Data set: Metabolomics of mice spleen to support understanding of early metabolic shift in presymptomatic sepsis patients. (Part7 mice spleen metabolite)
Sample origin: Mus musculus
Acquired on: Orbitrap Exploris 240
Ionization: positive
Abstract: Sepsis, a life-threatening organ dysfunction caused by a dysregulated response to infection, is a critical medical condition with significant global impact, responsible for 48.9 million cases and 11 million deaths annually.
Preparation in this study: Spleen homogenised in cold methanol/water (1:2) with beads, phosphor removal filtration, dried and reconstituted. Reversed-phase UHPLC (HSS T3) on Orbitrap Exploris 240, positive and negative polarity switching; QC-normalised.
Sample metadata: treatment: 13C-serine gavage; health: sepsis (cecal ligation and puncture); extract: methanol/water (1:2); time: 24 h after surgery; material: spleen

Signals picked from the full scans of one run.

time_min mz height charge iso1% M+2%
7.06 467.301 1.0e6 - - -
7.06 203.121 6.4e5 - - -
7.06 794.154 5.5e5 - - -
7.06 793.904 5.1e5 2 57 -
7.06 933.675 3.3e5 - - -
7.07 631.129 2.6e6 - - -
7.07 630.929 2.6e6 - - -
7.07 630.728 2.0e6 1 23 -
7.07 901.660 1.5e6 - - -
7.07 901.459 1.2e6 - - -
7.07 901.861 1.2e6 - - -
7.07 751.385 1.2e6 3 154 -
7.07 766.057 1.1e6 - - -
7.07 881.978 1.1e6 2 112 -
7.07 751.887 9.5e5 - - -
7.07 919.066 9.4e5 - - -
7.07 333.124 9.3e5 - - -
7.07 595.649 8.6e5 3 97 -
7.07 919.267 8.3e5 - - -
7.07 765.890 7.7e5 3 114 -
7.07 631.530 7.5e5 - - -
7.07 918.867 6.8e5 - - -
7.07 766.391 6.5e5 - - -
7.07 902.263 6.2e5 - - -
7.07 933.275 5.7e5 - - -
7.07 751.218 5.6e5 - - -
7.07 325.222 5.2e5 - - -
7.07 919.668 4.7e5 - - -
7.07 778.231 4.6e5 - - -
7.07 901.258 4.4e5 - - -
7.07 453.344 4.2e5 - - -
7.07 802.138 4.1e5 - - -
7.07 933.073 3.6e5 - - -
7.07 918.667 3.3e5 - - -
7.07 765.722 3.2e5 1 74 -
7.08 769.243 2.1e6 1 44 21
7.08 443.323 1.9e6 - - -
7.08 846.167 1.9e6 1 18 20
7.08 769.061 1.9e6 - - -
7.08 846.067 1.7e6 - - -
7.08 769.152 1.6e6 1 19 35
7.08 770.517 1.5e6 1 17 23
7.08 845.867 1.5e6 2 77 -
7.08 751.552 1.4e6 2 49 -
7.08 770.609 1.2e6 - - -
7.08 768.970 1.1e6 - - -
7.08 769.517 1.0e6 - - -
7.08 484.313 9.6e5 - - -
7.08 769.607 9.1e5 - - -
7.08 489.315 8.9e5 - - -
7.08 902.061 8.0e5 - - -
7.08 939.851 7.5e5 3 85 -
7.08 705.307 7.4e5 - - -
7.08 770.790 7.0e5 - - -
7.08 465.305 6.3e5 - - -
7.08 705.140 6.2e5 1 47 -
7.08 771.062 5.8e5 - - -
7.08 777.729 5.7e5 3 111 -
7.08 919.468 5.5e5 - - -
7.08 506.295 5.2e5 - - -
7.08 846.566 3.9e5 - - -
7.08 769.790 3.1e5 - - -
7.08 774.055 3.1e5 - - -
7.08 708.056 3.0e5 - - -
7.08 380.252 2.9e5 - - -
7.10 769.334 1.8e6 1 61 28
7.10 845.966 1.6e6 - - -
7.10 770.427 1.5e6 1 22 30
7.10 769.425 1.5e6 - - -
7.10 600.280 1.3e6 1 31 -
7.10 578.298 1.2e6 1 33 -
7.10 770.699 9.6e5 - - -
7.10 845.766 9.6e5 2 118 -
7.10 706.392 9.4e5 - - -
7.10 705.223 9.1e5 1 70 -
7.10 358.270 8.7e5 - - -
7.10 847.468 8.3e5 1 36 -
7.10 847.367 8.2e5 2 51 -
7.10 706.309 8.0e5 3 70 -
7.10 706.475 7.8e5 - - -
7.10 86.096 7.6e5 - - -
7.10 846.467 7.6e5 - - -
7.10 847.268 7.3e5 2 67 -
7.10 847.568 7.2e5 2 65 -
7.10 763.391 7.2e5 - - -
7.10 806.168 6.9e5 2 55 -
7.10 768.879 6.6e5 1 28 87
7.10 806.418 6.4e5 - - -
7.10 939.739 6.2e5 3 93 -
7.10 706.559 6.0e5 - - -
7.10 847.669 5.7e5 2 64 -
7.10 705.057 5.5e5 3 90 -
7.10 772.606 5.5e5 - - -
7.10 770.971 4.9e5 - - -
7.10 763.224 4.9e5 3 111 -
7.10 939.628 4.1e5 3 175 -
7.10 763.725 3.9e5 - - -
7.10 915.867 3.8e5 - - -
7.10 774.240 3.5e5 - - -
7.10 706.725 3.2e5 - - -
